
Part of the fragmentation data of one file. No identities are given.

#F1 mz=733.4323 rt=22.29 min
strong (>30%): 733.432
